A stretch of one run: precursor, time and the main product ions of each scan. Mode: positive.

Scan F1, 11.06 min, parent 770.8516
(226.953 100)
(362.926 65)
(430.914 48)
(158.964 24)
(294.940 22)
(498.900 9)
(227.953 8)
(363.924 7)
(184.076 7)
(200.953 6)
(295.945 6)
(364.929 5)
(566.884 4)
(432.938 3)
(493.223 3)
(635.874 3)
(702.868 3)
(306.899 3)
(196.969 3)
(159.970 3)
(228.952 3)
(432.907 3)

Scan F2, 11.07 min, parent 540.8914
(200.953 100)
(242.932 25)
(129.987 23)
(226.949 18)
(132.988 16)
(267.105 16)
(270.980 16)
(123.044 15)
(198.980 15)
(470.279 14)
(135.004 14)
(268.848 13)
(188.149 13)
(202.986 12)
(336.917 12)
(283.314 12)
(158.966 12)
(380.919 12)
(255.282 12)
(255.308 11)
(367.136 11)
(154.988 11)

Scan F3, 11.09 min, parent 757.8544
(226.952 100)
(430.914 80)
(158.963 39)
(404.922 29)
(336.934 24)
(629.861 22)
(349.909 21)
(362.928 20)
(474.908 19)
(319.262 19)
(202.983 19)
(284.906 19)
(195.970 18)
(485.927 18)
(294.200 18)
(489.161 18)
(592.173 18)
(266.017 17)
(135.002 17)
(337.926 16)
(352.882 16)
(472.915 16)

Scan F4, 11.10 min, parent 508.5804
(508.578 100)
(200.955 19)
(283.113 19)
(230.926 18)
(135.054 17)
(162.939 17)
(158.965 17)
(371.163 15)
(226.952 15)
(239.028 15)
(239.967 15)
(137.055 14)
(478.454 14)
(256.256 12)
(438.188 12)
(347.060 12)
(107.966 11)
(506.540 11)
(135.008 11)
(372.163 10)
(506.375 10)
(162.868 9)

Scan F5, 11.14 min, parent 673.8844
(200.955 100)
(265.964 94)
(226.952 51)
(336.927 45)
(158.966 37)
(242.923 28)
(378.890 19)
(437.179 18)
(197.979 17)
(270.978 16)
(438.188 16)
(336.986 16)
(361.147 16)
(401.939 16)
(294.937 15)
(339.288 15)
(439.150 15)
(243.945 15)
(404.907 14)
(228.959 13)
(569.316 13)
(342.175 13)

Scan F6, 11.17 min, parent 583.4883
(583.489 100)
(226.951 35)
(242.929 14)
(243.941 14)
(158.966 12)
(266.971 9)
(143.001 9)
(352.891 9)
(265.962 8)
(259.913 8)
(174.947 7)
(411.208 7)
(106.949 7)
(90.975 7)
(227.952 7)
(134.996 6)
(200.953 6)
(336.927 6)
(581.297 6)
(251.162 6)
(382.209 6)
(366.416 5)

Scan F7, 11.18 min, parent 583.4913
(583.491 100)
(158.964 30)
(226.952 13)
(227.953 12)
(243.941 11)
(310.083 10)
(242.922 10)
(197.978 10)
(548.856 10)
(153.063 9)
(137.055 8)
(254.278 7)
(265.964 7)
(244.978 6)
(416.329 6)
(234.163 6)
(519.286 6)
(174.942 6)
(573.411 6)
(294.942 6)
(401.288 6)
(155.064 6)

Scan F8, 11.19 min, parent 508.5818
(508.582 100)
(226.949 24)
(200.958 18)
(158.972 15)
(132.983 12)
(260.890 11)
(242.281 11)
(196.104 11)
(400.440 11)
(150.128 10)
(264.927 10)
(241.050 9)
(351.164 9)
(371.174 9)
(228.957 9)
(321.170 9)
(256.297 9)
(381.140 8)
(227.992 8)
(317.788 8)
(412.169 8)
(492.683 7)

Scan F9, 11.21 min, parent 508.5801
(508.580 100)
(158.966 21)
(263.125 18)
(469.355 17)
(383.202 17)
(506.316 16)
(362.283 16)
(135.008 16)
(226.951 15)
(142.153 15)
(372.160 13)
(238.956 12)
(319.215 12)
(302.210 12)
(240.093 12)
(371.170 11)
(506.392 11)
(248.946 10)
(407.166 10)
(256.304 9)
(405.273 9)
(352.221 9)

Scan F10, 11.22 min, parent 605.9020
(226.950 100)
(265.963 99)
(200.952 91)
(158.965 67)
(336.928 48)
(129.984 41)
(294.940 30)
(270.986 29)
(604.400 29)
(362.928 29)
(239.957 27)
(266.969 26)
(216.927 26)
(197.976 25)
(267.967 24)
(333.945 23)
(329.256 22)
(135.001 20)
(430.909 20)
(563.391 17)
(429.256 17)
(603.413 17)

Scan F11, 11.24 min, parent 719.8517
(226.953 100)
(242.929 36)
(265.964 34)
(310.913 33)
(378.913 31)
(430.910 29)
(498.897 27)
(395.906 26)
(362.928 25)
(310.934 25)
(243.945 24)
(159.963 22)
(184.098 22)
(405.908 22)
(379.938 22)
(469.942 21)
(266.970 21)
(338.183 20)
(537.910 20)
(294.933 20)
(465.222 20)
(702.847 20)

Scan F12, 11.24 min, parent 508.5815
(508.583 100)
(371.164 15)
(158.961 14)
(233.069 14)
(366.901 13)
(310.933 13)
(200.953 13)
(270.309 13)
(329.247 12)
(226.950 11)
(256.273 10)
(295.112 10)
(506.465 10)
(336.932 10)
(506.376 10)
(211.776 10)
(216.918 9)
(505.279 9)
(244.098 9)
(222.957 8)
(372.161 8)
(465.270 8)

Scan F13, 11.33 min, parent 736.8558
(226.953 100)
(498.892 46)
(430.912 43)
(362.929 34)
(158.964 30)
(566.890 24)
(702.871 23)
(634.879 22)
(294.936 21)
(404.917 19)
(734.524 16)
(397.125 15)
(502.784 15)
(243.941 15)
(396.927 15)
(641.587 15)
(465.229 14)
(159.972 14)
(472.915 14)
(227.965 13)
(401.935 13)
(431.910 13)

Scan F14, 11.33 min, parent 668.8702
(226.952 100)
(362.925 49)
(430.912 38)
(634.875 34)
(158.966 31)
(294.939 24)
(566.883 22)
(431.918 19)
(363.938 17)
(498.904 16)
(465.210 15)
(666.849 14)
(565.424 14)
(307.921 13)
(498.920 12)
(432.914 11)
(665.355 11)
(572.840 10)
(464.865 9)
(394.902 9)
(499.900 9)
(438.187 9)

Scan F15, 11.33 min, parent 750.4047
(709.376 100)
(711.379 69)
(710.381 45)
(712.381 26)
(226.957 12)
(430.904 10)
(258.168 8)
(362.928 8)
(421.915 8)
(710.622 7)
(277.180 7)
(302.137 6)
(502.869 6)
(709.463 6)
(713.400 6)
(531.979 6)
(434.877 6)
(270.973 6)
(404.905 6)
(714.612 6)
(728.818 5)
(267.111 5)

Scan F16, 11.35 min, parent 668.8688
(226.951 100)
(362.926 54)
(634.889 29)
(430.916 27)
(294.940 16)
(158.965 16)
(566.894 14)
(498.908 13)
(532.912 10)
(134.999 9)
(242.929 9)
(608.857 9)
(598.914 9)
(404.893 8)
(465.196 8)
(472.932 8)
(311.922 8)
(499.924 8)
(270.986 8)
(619.837 8)
(159.967 7)
(567.892 7)

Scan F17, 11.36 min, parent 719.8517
(226.953 100)
(265.959 32)
(430.910 32)
(243.938 30)
(158.963 29)
(362.935 25)
(379.921 21)
(378.925 20)
(447.909 18)
(446.889 17)
(304.317 16)
(565.325 16)
(145.089 16)
(517.085 16)
(242.919 16)
(294.939 16)
(381.296 15)
(200.955 15)
(336.935 15)
(174.955 15)
(311.006 15)
(404.921 14)

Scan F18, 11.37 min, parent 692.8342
(226.952 100)
(362.926 36)
(218.923 35)
(404.908 29)
(158.965 24)
(216.922 21)
(394.211 20)
(411.873 19)
(435.296 19)
(476.947 19)
(265.963 19)
(352.895 19)
(421.179 19)
(423.170 19)
(228.954 18)
(201.960 17)
(540.881 17)
(543.358 17)
(472.935 17)
(286.905 16)
(434.918 16)
(354.895 15)

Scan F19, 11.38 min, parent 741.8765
(226.950 100)
(336.924 59)
(265.961 59)
(430.919 37)
(404.911 32)
(294.937 27)
(129.989 26)
(174.931 26)
(200.952 22)
(158.964 21)
(737.940 21)
(557.872 18)
(739.606 18)
(271.143 18)
(312.252 18)
(434.881 17)
(171.018 17)
(198.956 17)
(251.127 17)
(401.929 17)
(467.932 17)
(242.926 16)

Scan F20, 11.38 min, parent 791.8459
(226.952 100)
(566.885 39)
(265.962 36)
(362.921 33)
(158.963 32)
(498.901 27)
(430.909 25)
(676.867 25)
(200.953 22)
(709.115 20)
(783.962 20)
(402.960 19)
(381.911 19)
(558.864 19)
(431.149 18)
(470.890 18)
(608.869 18)
(227.955 18)
(432.924 18)
(515.883 18)
(635.867 18)
(709.364 17)

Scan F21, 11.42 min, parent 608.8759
(336.928 100)
(226.952 50)
(265.964 42)
(200.954 37)
(268.968 35)
(158.967 30)
(472.886 28)
(406.953 24)
(379.921 22)
(242.922 22)
(202.989 18)
(333.982 18)
(401.933 18)
(197.973 17)
(270.980 17)
(362.924 17)
(402.969 17)
(479.054 17)
(447.880 17)
(218.916 16)
(404.912 16)
(228.963 15)

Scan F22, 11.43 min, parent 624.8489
(226.950 100)
(218.931 36)
(216.920 30)
(336.924 28)
(158.964 26)
(294.936 15)
(286.967 14)
(424.236 14)
(340.348 14)
(132.988 13)
(137.051 13)
(295.118 13)
(227.962 13)
(298.912 12)
(352.895 12)
(289.155 12)
(218.915 12)
(362.930 12)
(430.913 12)
(200.955 11)
(135.002 11)
(267.118 11)

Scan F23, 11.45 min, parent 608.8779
(200.951 100)
(226.952 70)
(265.966 36)
(336.929 34)
(135.002 27)
(158.961 26)
(201.955 23)
(243.951 19)
(214.107 17)
(446.997 16)
(132.962 15)
(469.955 14)
(112.057 13)
(213.214 13)
(296.255 13)
(434.903 13)
(472.915 13)
(227.082 12)
(298.926 12)
(379.270 12)
(198.982 12)
(369.065 12)

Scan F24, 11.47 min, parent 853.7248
(853.727 100)
(226.951 86)
(379.912 34)
(362.928 31)
(430.924 31)
(447.893 19)
(736.944 19)
(573.489 19)
(158.977 16)
(579.912 16)
(302.225 15)
(437.772 14)
(582.873 14)
(807.991 14)
(200.955 14)
(242.923 14)
(438.955 14)
(515.900 14)
(599.855 14)
(605.273 14)
(498.898 13)
(512.944 13)

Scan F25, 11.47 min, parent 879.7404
(226.951 100)
(879.743 60)
(336.926 45)
(877.728 33)
(469.926 31)
(498.899 30)
(634.896 30)
(472.903 29)
(158.965 27)
(537.907 27)
(404.910 24)
(362.921 23)
(123.044 21)
(540.946 20)
(294.949 20)
(378.925 19)
(270.983 19)
(265.961 18)
(546.961 18)
(648.985 18)
(356.887 18)
(491.342 18)

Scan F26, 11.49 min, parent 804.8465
(226.950 100)
(430.912 44)
(498.891 26)
(566.899 24)
(158.965 23)
(362.925 22)
(702.866 21)
(634.854 19)
(669.196 18)
(770.851 17)
(548.834 16)
(499.920 16)
(641.367 15)
(670.201 15)
(703.870 14)
(535.406 13)
(635.875 13)
(802.567 13)
(626.859 13)
(760.814 12)
(556.878 12)
(294.941 12)

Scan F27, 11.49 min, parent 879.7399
(362.927 100)
(226.954 95)
(472.905 51)
(879.732 44)
(430.914 39)
(877.730 38)
(401.944 36)
(608.875 27)
(158.962 27)
(540.881 22)
(432.914 21)
(537.921 20)
(605.901 20)
(336.937 19)
(437.876 18)
(265.962 18)
(215.114 17)
(431.904 17)
(200.955 17)
(106.953 16)
(566.863 16)
(217.094 16)

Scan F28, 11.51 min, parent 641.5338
(641.531 100)
(226.953 65)
(430.905 24)
(430.912 15)
(237.016 14)
(196.073 14)
(283.271 14)
(135.006 13)
(511.281 13)
(265.959 13)
(228.954 13)
(162.048 12)
(325.045 11)
(583.843 11)
(158.957 11)
(215.002 11)
(227.959 11)
(226.743 10)
(371.028 10)
(391.915 10)
(507.844 10)
(239.960 9)

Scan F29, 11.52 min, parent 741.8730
(226.951 100)
(265.959 46)
(294.936 41)
(336.927 36)
(200.952 34)
(404.916 32)
(158.961 32)
(472.907 24)
(242.929 21)
(363.940 20)
(650.865 20)
(570.988 19)
(256.973 19)
(134.996 18)
(422.909 18)
(638.858 17)
(413.325 16)
(557.685 16)
(446.904 16)
(499.919 16)
(566.884 16)
(435.899 15)

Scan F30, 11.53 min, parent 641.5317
(641.530 100)
(226.949 23)
(505.165 10)
(218.921 10)
(371.159 9)
(612.865 9)
(174.938 9)
(158.967 9)
(240.090 9)
(639.505 9)
(239.967 8)
(270.976 8)
(575.462 8)
(378.902 8)
(441.924 8)
(298.960 8)
(362.931 8)
(161.107 7)
(464.774 7)
(162.943 7)
(639.401 7)
(226.096 7)

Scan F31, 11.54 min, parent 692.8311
(226.950 100)
(158.964 55)
(336.928 49)
(216.923 37)
(200.953 33)
(362.928 30)
(352.899 24)
(365.144 24)
(217.748 21)
(474.938 20)
(267.964 19)
(354.896 18)
(106.955 18)
(472.906 18)
(270.974 17)
(404.926 17)
(570.867 16)
(627.335 16)
(329.245 16)
(597.497 16)
(149.018 15)
(366.915 15)

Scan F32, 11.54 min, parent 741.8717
(200.953 100)
(336.929 80)
(265.960 66)
(226.949 61)
(362.922 40)
(158.968 37)
(404.915 31)
(333.946 22)
(298.908 22)
(438.196 21)
(268.959 21)
(271.979 19)
(402.010 18)
(568.898 18)
(106.951 17)
(336.971 17)
(266.967 16)
(233.110 15)
(430.926 15)
(339.042 15)
(363.230 15)
(401.949 15)

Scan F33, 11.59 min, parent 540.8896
(200.953 100)
(158.964 31)
(226.951 26)
(135.002 21)
(265.948 13)
(268.952 12)
(270.976 12)
(495.555 12)
(500.471 11)
(539.298 11)
(197.976 11)
(202.994 11)
(229.946 11)
(159.082 10)
(444.295 10)
(464.534 9)
(467.267 9)
(202.955 8)
(133.983 8)
(175.034 6)
(373.198 6)
(477.357 6)

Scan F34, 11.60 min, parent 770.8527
(226.952 100)
(362.926 73)
(430.914 54)
(294.939 29)
(158.963 9)
(634.876 7)
(498.905 6)
(702.860 5)
(566.896 4)
(227.954 3)
(573.155 3)
(363.933 3)
(213.764 3)
(336.920 3)
(227.000 3)
(437.184 3)
(490.914 3)
(213.095 3)
(364.940 3)
(227.265 2)
(502.352 2)
(767.414 2)

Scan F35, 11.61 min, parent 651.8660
(226.952 100)
(265.959 57)
(242.926 43)
(243.941 27)
(132.985 19)
(366.900 18)
(394.878 17)
(379.911 17)
(294.944 16)
(106.952 16)
(158.962 16)
(362.929 16)
(309.985 15)
(200.956 15)
(431.250 15)
(540.899 15)
(315.173 14)
(240.957 14)
(566.888 14)
(649.886 14)
(135.003 14)
(648.548 14)

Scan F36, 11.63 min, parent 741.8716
(265.960 100)
(226.952 77)
(336.926 47)
(362.923 43)
(158.965 42)
(401.939 30)
(430.926 23)
(404.912 23)
(267.977 22)
(200.960 21)
(566.873 21)
(242.928 20)
(583.870 20)
(431.226 19)
(270.992 18)
(472.903 18)
(573.872 18)
(203.193 17)
(379.921 16)
(709.541 16)
(245.935 16)
(508.594 16)

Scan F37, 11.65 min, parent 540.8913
(200.951 100)
(158.962 29)
(201.956 23)
(375.201 19)
(130.987 18)
(129.992 17)
(198.974 17)
(265.967 17)
(282.317 17)
(226.953 16)
(374.218 16)
(474.302 16)
(475.278 15)
(504.349 15)
(379.275 15)
(267.060 14)
(268.024 14)
(268.946 14)
(285.177 14)
(193.087 14)
(482.529 14)
(174.945 14)

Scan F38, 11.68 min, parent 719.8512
(226.954 100)
(158.967 64)
(242.920 35)
(379.925 34)
(294.947 32)
(243.939 29)
(227.954 21)
(310.930 21)
(135.006 19)
(320.160 19)
(626.860 17)
(362.926 17)
(129.987 16)
(378.900 16)
(401.932 16)
(717.496 16)
(424.914 15)
(106.947 15)
(405.205 15)
(676.867 15)
(454.218 15)
(404.921 14)

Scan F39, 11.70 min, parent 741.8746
(226.952 100)
(404.926 65)
(336.930 60)
(265.966 53)
(401.933 43)
(362.926 36)
(264.934 33)
(430.913 30)
(739.450 29)
(266.962 29)
(200.949 27)
(436.869 23)
(227.955 20)
(268.943 19)
(301.222 18)
(230.965 17)
(435.028 17)
(472.916 17)
(302.997 17)
(514.879 17)
(267.968 16)
(444.242 16)

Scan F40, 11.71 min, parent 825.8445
(226.953 100)
(430.917 39)
(420.888 37)
(265.966 19)
(566.879 18)
(417.911 18)
(420.976 18)
(336.933 18)
(362.929 17)
(556.841 17)
(607.836 17)
(678.900 16)
(744.862 16)
(200.958 15)
(608.870 15)
(422.865 15)
(158.968 14)
(216.923 14)
(472.898 14)
(683.814 14)
(634.885 14)
(270.977 13)

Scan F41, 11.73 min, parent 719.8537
(226.953 100)
(158.964 44)
(285.242 22)
(243.938 21)
(362.928 20)
(378.915 19)
(242.929 18)
(311.944 18)
(420.885 17)
(401.931 16)
(430.913 16)
(149.018 16)
(450.142 16)
(245.988 15)
(312.960 15)
(379.915 15)
(515.073 15)
(716.457 15)
(465.200 14)
(108.948 14)
(405.200 14)
(450.974 14)

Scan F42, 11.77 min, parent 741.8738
(226.951 100)
(265.962 57)
(336.934 56)
(200.949 28)
(368.724 25)
(498.901 25)
(430.918 24)
(469.948 22)
(337.918 20)
(421.895 20)
(137.058 20)
(158.962 20)
(568.894 20)
(431.212 19)
(197.973 19)
(293.146 18)
(322.385 18)
(504.214 17)
(129.983 17)
(401.940 17)
(739.456 17)
(294.946 17)

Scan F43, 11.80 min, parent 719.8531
(226.950 100)
(362.927 57)
(158.963 29)
(294.937 22)
(378.894 18)
(337.937 18)
(449.187 17)
(378.920 17)
(242.921 16)
(266.975 16)
(312.052 16)
(200.951 15)
(498.901 15)
(243.945 15)
(430.914 14)
(106.951 14)
(265.960 14)
(401.935 14)
(402.150 14)
(129.989 14)
(216.938 14)
(314.264 14)

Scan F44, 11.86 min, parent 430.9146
(158.991 100)
(226.990 25)
(90.991 15)
(160.995 6)
(91.997 5)
(82.059 4)
(159.993 4)
(159.088 4)
(312.357 4)
(161.048 3)
(177.001 3)
(311.347 2)
(304.927 2)
(390.303 2)

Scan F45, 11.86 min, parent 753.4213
(685.545 100)
(686.550 42)
(226.988 21)
(158.988 15)
(687.568 13)
(430.972 12)
(710.489 11)
(566.997 9)
(625.914 8)
(135.030 8)
(472.973 8)
(487.574 8)
(447.984 8)
(315.018 8)
(489.941 8)
(94.078 7)
(140.983 6)
(514.940 6)
(468.958 6)
(711.495 6)
(362.980 6)
(470.999 6)

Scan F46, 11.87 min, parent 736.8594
(226.989 100)
(362.987 45)
(430.991 25)
(532.993 24)
(634.983 17)
(566.989 15)
(498.981 13)
(363.992 12)
(702.966 12)
(501.975 11)
(431.983 11)
(499.997 11)
(158.991 11)
(326.956 11)
(431.040 11)
(364.969 10)
(203.101 10)
(404.999 10)
(568.982 9)
(530.099 9)
(242.969 9)
(294.986 9)

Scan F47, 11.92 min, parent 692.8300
(226.950 100)
(352.897 49)
(362.931 35)
(270.974 27)
(353.930 19)
(502.870 18)
(337.926 18)
(285.244 17)
(365.233 17)
(200.956 17)
(242.926 17)
(268.953 17)
(338.955 16)
(488.884 15)
(297.239 15)
(555.465 15)
(366.913 15)
(284.901 14)
(294.945 14)
(464.887 14)
(135.001 14)
(158.963 14)

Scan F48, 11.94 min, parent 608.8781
(336.982 100)
(200.984 65)
(226.989 48)
(430.980 33)
(401.993 30)
(158.990 29)
(337.985 29)
(266.008 23)
(404.980 22)
(362.980 20)
(242.967 19)
(229.281 18)
(410.215 18)
(270.085 17)
(306.002 16)
(266.996 16)
(334.001 16)
(404.952 16)
(159.091 15)
(271.020 15)
(517.007 15)
(339.022 15)

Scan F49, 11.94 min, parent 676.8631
(226.988 100)
(266.003 53)
(404.976 51)
(430.980 42)
(158.991 34)
(336.983 34)
(472.986 30)
(200.984 29)
(242.961 28)
(566.978 25)
(271.024 19)
(470.001 17)
(293.228 17)
(362.987 17)
(392.067 17)
(402.001 17)
(219.140 15)
(583.985 15)
(405.012 15)
(473.980 15)
(508.677 14)
(369.255 14)

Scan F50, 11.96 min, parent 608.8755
(226.989 100)
(200.985 85)
(336.981 82)
(430.981 37)
(271.017 34)
(472.976 31)
(362.986 26)
(334.007 24)
(404.981 23)
(269.015 22)
(447.958 22)
(446.961 21)
(242.963 21)
(135.076 20)
(405.179 20)
(515.969 20)
(584.010 20)
(337.991 19)
(407.012 19)
(420.958 19)
(243.987 18)
(543.410 18)

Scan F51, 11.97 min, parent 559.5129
(226.990 100)
(216.971 32)
(294.995 30)
(203.141 26)
(284.319 24)
(287.000 24)
(168.978 23)
(130.008 22)
(200.996 22)
(158.990 22)
(443.336 22)
(222.007 21)
(163.059 19)
(492.348 19)
(192.115 18)
(227.981 16)
(356.929 15)
(218.951 15)
(557.540 15)
(353.074 15)
(281.013 14)
(437.247 14)

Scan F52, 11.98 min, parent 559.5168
(559.512 100)
(216.921 14)
(158.963 11)
(226.948 9)
(388.895 5)
(200.956 5)
(140.145 4)
(481.195 4)
(298.911 4)
(217.933 4)
(289.108 4)
(218.923 3)
(301.888 3)
(357.141 3)
(230.937 3)
(332.108 3)
(350.653 3)
(475.297 3)
(226.249 2)
(454.555 2)
(552.667 2)
(412.860 2)

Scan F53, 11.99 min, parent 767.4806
(226.952 100)
(430.913 52)
(362.927 52)
(767.477 43)
(294.938 33)
(498.898 11)
(158.966 11)
(634.881 8)
(455.220 6)
(352.900 6)
(765.459 6)
(431.918 5)
(765.512 5)
(216.915 5)
(158.987 4)
(201.960 4)
(566.887 4)
(457.219 4)
(727.141 4)
(184.077 4)
(231.021 4)
(295.953 4)

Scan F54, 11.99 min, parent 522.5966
(522.591 100)
(226.950 18)
(359.111 13)
(158.967 11)
(362.938 10)
(275.978 10)
(421.277 10)
(200.956 9)
(135.003 9)
(364.304 9)
(387.174 9)
(385.246 9)
(205.009 8)
(251.001 7)
(358.097 7)
(190.924 7)
(441.806 6)
(336.920 6)
(481.199 6)
(288.097 5)
(385.187 5)
(519.312 5)

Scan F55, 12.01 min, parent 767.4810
(226.989 100)
(362.985 46)
(430.982 43)
(158.989 19)
(294.988 16)
(498.982 11)
(218.954 10)
(556.943 9)
(184.103 9)
(566.984 8)
(567.993 7)
(437.268 6)
(765.589 6)
(456.306 6)
(161.042 6)
(420.953 6)
(517.330 5)
(108.101 5)
(634.974 5)
(431.422 5)
(558.960 4)
(493.085 4)

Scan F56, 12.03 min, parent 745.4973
(433.300 100)
(336.983 45)
(226.985 39)
(434.304 37)
(313.322 27)
(403.005 17)
(404.980 17)
(314.326 16)
(431.293 16)
(294.986 15)
(200.984 15)
(362.995 14)
(430.985 14)
(435.304 14)
(266.005 12)
(150.125 10)
(566.962 9)
(269.015 9)
(469.978 9)
(271.016 9)
(120.988 8)
(743.595 8)

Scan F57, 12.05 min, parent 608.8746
(200.987 100)
(226.989 81)
(336.982 35)
(266.007 27)
(325.202 24)
(334.011 21)
(202.045 19)
(447.966 18)
(249.204 17)
(311.970 17)
(308.003 16)
(337.933 16)
(243.975 16)
(337.067 15)
(106.970 15)
(134.111 14)
(201.994 14)
(565.209 14)
(459.267 14)
(198.011 13)
(403.003 13)
(133.012 13)

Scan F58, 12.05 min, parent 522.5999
(158.983 100)
(226.985 69)
(385.258 47)
(387.222 39)
(201.988 31)
(227.991 28)
(373.024 28)
(159.005 27)
(160.989 26)
(343.112 24)
(393.360 24)
(230.969 24)
(271.016 22)
(389.187 22)

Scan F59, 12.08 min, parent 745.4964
(433.303 100)
(313.324 57)
(404.982 34)
(200.986 33)
(336.982 33)
(226.988 29)
(430.979 28)
(271.023 25)
(434.311 24)
(472.976 18)
(362.987 16)
(120.983 15)
(314.320 15)
(228.992 14)
(266.005 13)
(433.667 10)
(263.175 10)
(434.380 10)
(379.983 10)
(271.168 9)
(90.995 9)
(272.021 9)

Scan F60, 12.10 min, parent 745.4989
(433.304 100)
(226.989 57)
(434.309 52)
(336.982 27)
(404.985 23)
(200.982 19)
(313.328 17)
(271.020 15)
(158.988 12)
(257.003 12)
(635.522 11)
(232.930 10)
(266.006 10)
(436.320 10)
(314.318 10)
(408.979 9)
(242.973 9)
(313.086 9)
(269.006 9)
(120.985 9)
(315.329 8)
(469.998 8)

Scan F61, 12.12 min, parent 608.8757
(337.038 100)
(227.025 57)
(201.018 48)
(266.049 43)
(295.029 38)
(271.065 34)
(405.047 29)
(193.144 24)
(269.021 22)
(269.190 21)
(339.069 21)
(363.053 21)
(605.622 19)
(400.089 19)
(475.107 19)
(336.088 18)
(240.042 18)
(268.049 18)
(583.087 18)
(159.011 18)
(339.095 18)
(567.068 17)

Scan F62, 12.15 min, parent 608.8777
(336.976 100)
(200.985 72)
(226.986 70)
(266.007 62)
(404.977 49)
(271.018 48)
(158.990 26)
(379.975 22)
(267.014 22)
(269.012 19)
(294.993 19)
(293.179 17)
(243.984 16)
(402.001 15)
(197.999 15)
(606.781 15)
(407.015 14)
(515.992 14)
(370.245 13)
(242.956 13)
(326.204 12)
(566.988 12)

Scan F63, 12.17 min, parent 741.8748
(226.953 100)
(433.235 81)
(265.963 73)
(336.927 73)
(200.954 70)
(401.947 63)
(362.928 53)
(158.967 49)
(430.918 31)
(431.213 26)
(683.430 25)
(242.936 24)
(174.940 23)
(362.750 23)
(380.908 23)
(195.000 22)
(129.988 21)
(313.274 21)
(294.942 21)
(364.914 20)
(514.893 20)
(616.513 20)

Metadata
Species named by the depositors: Scleractinia
Mass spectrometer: maXis
Preparation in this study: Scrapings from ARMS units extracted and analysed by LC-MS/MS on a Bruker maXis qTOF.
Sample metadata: material: ARMS unit scrapings; setting: coral reef with pH gradient, Papua New Guinea; method: maXis qTOF LC-MS
Title: Papua New Guinea pH gradient ARMS
Repository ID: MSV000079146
